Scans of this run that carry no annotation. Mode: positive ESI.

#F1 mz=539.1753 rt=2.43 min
79.0519[319]
133.0169[219]
174.9561[259]
190.9530[309]
256.9370[249]
273.0051[239]
309.0681[319]
311.0803[289]
319.7023[429]
323.9236[289]
327.0744[269]
348.0449[219]
399.0141[319]
402.8571[359]
405.9419[349]
411.2188[259]
415.8607[199]
419.2269[1326]
420.2306[209]
432.1996[329]
439.2004[269]
451.9924[329]
469.0412[259]
487.0835[309]
495.2200[229]
537.1387[239]
537.2006[249]
539.1717[9999]

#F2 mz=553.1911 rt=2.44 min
85.0167[835]
239.0347[543]
256.1766[584]
265.0060[480]
265.1041[480]
275.0537[480]
328.8370[751]
343.6503[543]
351.0836[438]
375.1896[710]
380.9785[731]
386.1534[522]
393.1072[501]
396.1784[522]
402.9125[1002]
433.1197[459]
437.2359[668]
446.8350[793]
458.7354[501]
463.0490[605]
481.4462[668]
483.1012[605]
533.2036[480]
535.0942[501]
539.2413[1357]
550.1652[1086]
551.1859[981]
553.1843[9999]

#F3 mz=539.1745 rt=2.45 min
136.9196[271]
182.0816[224]
195.0690[384]
197.0772[206]
206.7883[327]
207.0583[262]
213.1299[243]
254.8656[430]
280.0288[271]
285.1144[253]
290.0174[402]
303.0288[224]
314.1026[262]
333.3443[271]
401.0714[281]
404.1124[234]
418.2421[337]
419.2205[571]
435.2195[243]
439.2486[262]
441.9765[346]
467.5602[299]
479.9173[215]
493.0925[215]
522.2068[234]
536.2828[253]
537.1447[327]
539.1751[9999]

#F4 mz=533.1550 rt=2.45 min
110.0730[1080]
163.0954[626]
170.0918[778]
171.1130[475]
172.9959[561]
185.1626[475]
199.1782[561]
202.0408[497]
225.0629[497]
231.1599[540]
262.1331[605]
263.1697[518]
269.0228[518]
300.0596[453]
326.0421[540]
357.1324[497]
366.1458[648]
435.1894[475]
437.2337[9999]
438.2392[2634]
439.2206[648]
453.1872[605]
455.2038[540]
491.1079[497]
501.0033[497]
513.1451[842]
531.2038[713]
533.1561[6132]

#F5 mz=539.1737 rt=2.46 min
102.0297[731]
133.0977[1428]
178.0653[1196]
199.0964[698]
201.9939[1096]
203.9209[764]
216.9568[665]
241.0420[831]
257.0776[897]
285.0321[1528]
296.8780[964]
320.1124[764]
321.1578[831]
396.8516[1130]
415.8296[930]
419.2319[1262]
421.2074[1096]
424.9460[665]
441.2178[997]
445.7857[1295]
452.7577[764]
467.1872[897]
498.4870[665]
505.2110[665]
509.3072[864]
519.0438[930]
537.1933[764]
539.1744[9999]

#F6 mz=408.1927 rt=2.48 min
150.1313[285]
161.1137[312]
247.1348[386]
268.0699[285]
297.9032[285]
305.1493[606]
306.1628[303]
319.0698[294]
319.1359[560]
333.2812[321]
339.2151[551]
350.0032[330]
363.1634[1248]
363.8539[303]
364.1613[330]
365.1636[532]
385.0363[321]
404.8870[312]
405.1836[431]
408.1910[9999]

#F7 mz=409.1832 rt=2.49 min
251.0824[229]
275.1114[168]
305.1590[110]
390.0305[112]
407.1181[126]
407.1887[9999]
409.1836[9047]

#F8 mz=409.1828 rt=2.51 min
349.1830[835]
350.1874[159]
407.1884[9999]
409.1829[5019]

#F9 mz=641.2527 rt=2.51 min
89.0589[1554]
133.0855[2341]
134.0903[206]
156.0116[1273]
177.1121[1243]
265.1649[119]
271.0332[1125]
272.0312[155]
273.0316[124]
283.1739[127]
327.2008[173]
371.2278[9999]
372.2303[2026]
373.2306[353]

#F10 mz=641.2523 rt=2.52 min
89.0589[1526]
133.0847[1673]
134.0889[146]
156.0112[1094]
177.1131[767]
178.1160[146]
221.1395[237]
271.0295[913]
272.0325[257]
283.1727[163]
327.2063[191]
371.2281[9999]
372.2294[1495]
373.2319[476]

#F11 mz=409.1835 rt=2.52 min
349.1841[1080]
350.1872[131]
407.1886[9999]
409.1859[1040]

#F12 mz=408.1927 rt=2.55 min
349.1826[4520]
350.1914[929]
408.1911[9999]

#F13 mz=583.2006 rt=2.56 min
178.0929[454]
184.1053[473]
224.2549[813]
293.1008[605]
310.9990[492]
319.1615[718]
341.1797[529]
362.1413[624]
368.9721[454]
399.1028[529]
416.4890[510]
435.2085[492]
437.2521[813]
444.9577[529]
455.9934[492]
461.0239[492]
463.2508[2174]
463.7946[624]
474.0796[756]
481.2687[567]
487.1253[756]
489.1670[567]
495.2407[624]
544.9002[492]
567.2628[813]
580.2506[680]
581.3339[548]
583.2026[9999]

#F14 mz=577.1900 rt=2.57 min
127.0827[590]
143.0884[657]
160.0983[521]
225.0573[771]
225.8883[499]
238.0708[590]
251.0783[521]
257.2961[567]
259.1206[521]
277.0971[635]
374.1318[544]
390.0457[657]
396.9354[748]
409.1656[499]
424.2772[929]
439.0919[499]
479.8538[748]
481.2600[9999]
482.2536[1678]
483.2760[680]
495.2483[590]
497.2178[929]
498.5133[567]
501.0489[499]
523.9357[635]
545.8586[590]
560.8923[680]
577.1890[2946]

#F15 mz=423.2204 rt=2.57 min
137.0565[370]
137.0806[263]
213.0440[251]
224.9410[239]
228.1460[382]
250.0616[275]
279.1033[251]
319.1693[227]
320.8543[227]
321.2289[346]
325.1060[478]
326.0302[406]
326.9919[263]
331.0017[394]
331.0560[382]
338.9680[263]
345.1519[358]
346.1404[346]
363.1617[1052]
376.1709[358]
384.9463[311]
385.1423[323]
391.1922[788]
393.2036[346]
398.0029[275]
421.0727[263]
421.1685[9999]
423.2220[7978]

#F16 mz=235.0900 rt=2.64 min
89.0551[1433]
126.0439[1693]
145.0194[1401]
146.0407[2702]
147.0367[2768]
148.0561[1433]
152.0549[1302]
160.0441[3192]
161.0648[8436]
163.0253[1726]
168.0623[2344]
179.0004[2605]
181.0615[1302]
182.0574[2214]
183.0787[3907]
191.0682[2181]
195.0617[1302]
196.0852[2344]
203.0043[1270]
203.0749[1302]
205.0125[1531]
205.0905[6710]
206.0965[1335]
207.0533[2247]
223.0345[1172]
225.0910[1466]
231.0325[1401]
235.0888[9999]

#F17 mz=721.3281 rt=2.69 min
133.0820[683]
165.0350[1120]
175.1110[1066]
183.0619[984]
234.1326[655]
252.9004[874]
305.1549[1202]
325.1014[655]
331.1740[738]
342.1396[792]
349.1075[874]
349.1839[1366]
372.9506[738]
393.2140[683]
407.1374[765]
420.9663[710]
432.0839[1011]
459.2212[792]
530.1250[738]
543.2200[1284]
577.1135[738]
599.5629[765]
608.1500[710]
639.1799[738]
645.0396[765]
679.0874[792]
710.8473[956]
721.3383[9999]

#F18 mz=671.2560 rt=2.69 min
87.0414[425]
177.1124[657]
185.0791[619]
189.0422[464]
211.1531[696]
315.1022[464]
329.1612[696]
351.0607[484]
373.2440[484]
378.0344[619]
405.1703[600]
417.0937[425]
419.0170[425]
437.2254[425]
452.1813[600]
454.7617[638]
511.0405[464]
520.0276[619]
551.3037[1701]
551.3587[503]
569.3100[696]
570.3190[986]
579.2917[522]
619.6840[657]
627.1954[445]
658.3509[425]
668.0887[406]
671.2518[9999]

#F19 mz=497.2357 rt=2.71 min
349.1780[116]
414.7077[100]
451.2050[106]
452.2106[100]
495.2401[9999]
497.2373[9384]

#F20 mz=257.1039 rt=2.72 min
89.0582[979]
103.0786[716]
116.9638[437]
132.9552[437]
138.0317[1521]
147.0394[1678]
149.0026[472]
151.1008[525]
160.0476[1416]
161.0491[629]
178.9981[2866]
182.0600[1975]
183.0793[909]
184.0574[525]
203.0164[507]
204.0724[1643]
205.0143[1958]
207.0207[682]
207.0558[472]
218.1003[507]
220.0860[489]
223.0294[839]
226.0871[612]
226.1082[525]
231.0413[454]
234.0935[612]
249.0467[874]
257.1042[9999]

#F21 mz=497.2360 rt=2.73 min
437.2345[298]
495.2412[9999]
497.2357[9193]

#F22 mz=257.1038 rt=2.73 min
89.0623[565]
139.0523[691]
142.9789[675]
147.0377[4724]
148.0432[612]
154.0463[926]
156.0478[565]
160.0461[1522]
160.9876[769]
161.0658[2009]
178.9999[2433]
180.0124[518]
181.0617[942]
182.0600[3767]
183.0584[518]
183.0768[1067]
195.9559[675]
204.0202[518]
204.0731[1867]
205.0136[2417]
205.0959[864]
220.0876[612]
230.0805[565]
231.0337[659]
235.0949[706]
249.0431[1460]
251.0809[722]
257.1033[9999]

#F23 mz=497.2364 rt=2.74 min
437.2355[958]
438.2382[208]
495.2409[9999]
497.2381[2127]

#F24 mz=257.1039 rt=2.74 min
89.0578[1970]
116.9623[1861]
126.0527[1240]
132.9995[1204]
136.9340[1533]
138.0326[2954]
139.0505[1897]
145.0173[1751]
147.0374[6642]
148.0403[1459]
148.9782[1350]
152.0616[1167]
159.0463[1423]
161.0430[2298]
162.9854[1569]
174.0757[1167]
179.0021[2006]
182.0569[2262]
183.0775[3905]
189.0421[2590]
205.0165[3285]
205.0918[1934]
222.1410[1350]
225.0844[1386]
226.0541[1423]
227.0995[1788]
233.0665[1459]
257.1065[9999]

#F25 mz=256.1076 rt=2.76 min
97.0654[359]
125.0226[332]
132.0410[567]
133.0353[498]
137.0087[442]
146.0405[1562]
147.0361[608]
148.0625[595]
158.9765[346]
161.0654[885]
165.0288[332]
166.0552[332]
174.0788[774]
177.0561[581]
178.0462[512]
178.9977[567]
182.0517[567]
183.0783[816]
197.0911[595]
205.0907[1438]
207.0683[373]
214.8233[346]
227.1061[1134]
233.0664[387]
234.0932[553]
239.1569[359]
254.1364[415]
256.1061[9999]

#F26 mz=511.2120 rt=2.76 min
89.0604[191]
120.0796[221]
156.0721[179]
194.8811[161]
229.1033[179]
232.0970[197]
242.9668[179]
244.9198[161]
247.0375[197]
270.1216[197]
273.0785[155]
277.0984[167]
297.0424[233]
321.1156[179]
378.1170[155]
393.2099[161]
425.1546[161]
451.2155[1094]
465.1880[185]
479.2394[161]
491.1849[167]
500.6116[161]
502.9779[161]
506.1122[179]
506.9474[191]
509.1313[197]
509.2193[9999]
511.2159[5815]

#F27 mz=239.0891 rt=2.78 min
88.0351[480]
159.9656[906]
160.9872[666]
165.0731[586]
171.8878[533]
174.0925[640]
183.9532[1013]
188.1489[746]
210.1549[906]
215.0344[666]
219.9509[746]
223.1178[773]
239.0887[9999]

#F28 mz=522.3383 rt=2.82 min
87.0438[235]
89.0592[3708]
90.0630[258]
131.0699[236]
133.0856[4326]
134.0898[285]
175.0960[186]
177.1121[2123]
178.1150[150]
221.1377[719]
265.1648[442]
271.1306[829]
283.1767[182]
309.1909[329]
327.2009[110]
353.2172[205]
371.2296[121]
397.2405[103]
415.2536[250]
459.2787[336]
503.3061[9999]
504.3103[2202]
505.3137[581]
506.3124[115]
520.3324[9384]
522.3398[593]

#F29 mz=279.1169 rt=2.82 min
89.0480[481]
89.0611[494]
90.0636[494]
91.0532[442]
125.0241[572]
138.0344[1209]
147.0383[4045]
156.0521[650]
160.0270[507]
160.0515[1040]
178.9997[1781]
182.0590[2654]
188.0124[481]
203.0000[1222]
204.0726[4277]
205.0187[1925]
205.0838[962]
207.0527[507]
216.9168[468]
222.0290[637]
226.0858[832]
233.0693[546]
235.0886[1665]
249.0445[4069]
256.1057[702]
257.1016[1092]
263.1055[481]
279.1175[9999]

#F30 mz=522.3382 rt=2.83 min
87.0430[325]
89.0591[3942]
90.0621[144]
131.0707[192]
133.0856[3784]
134.0890[275]
175.0965[203]
177.1118[2001]
178.1153[262]
221.1387[629]
265.1646[342]
271.1318[370]
283.1753[158]
309.1914[192]
327.2019[183]
353.2164[216]
371.2305[155]
397.2452[155]
415.2552[258]
459.2833[299]
503.3067[9999]
504.3098[2379]
505.3100[418]
520.3324[9018]
522.3384[363]

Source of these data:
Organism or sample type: Homo sapiens
Mass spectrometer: maXis impact HD
Material: stool (fecal swab)
Extract: 90% ethanol-water
Method: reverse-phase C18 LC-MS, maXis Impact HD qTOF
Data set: American Gut Phase 1 - Metabolomics
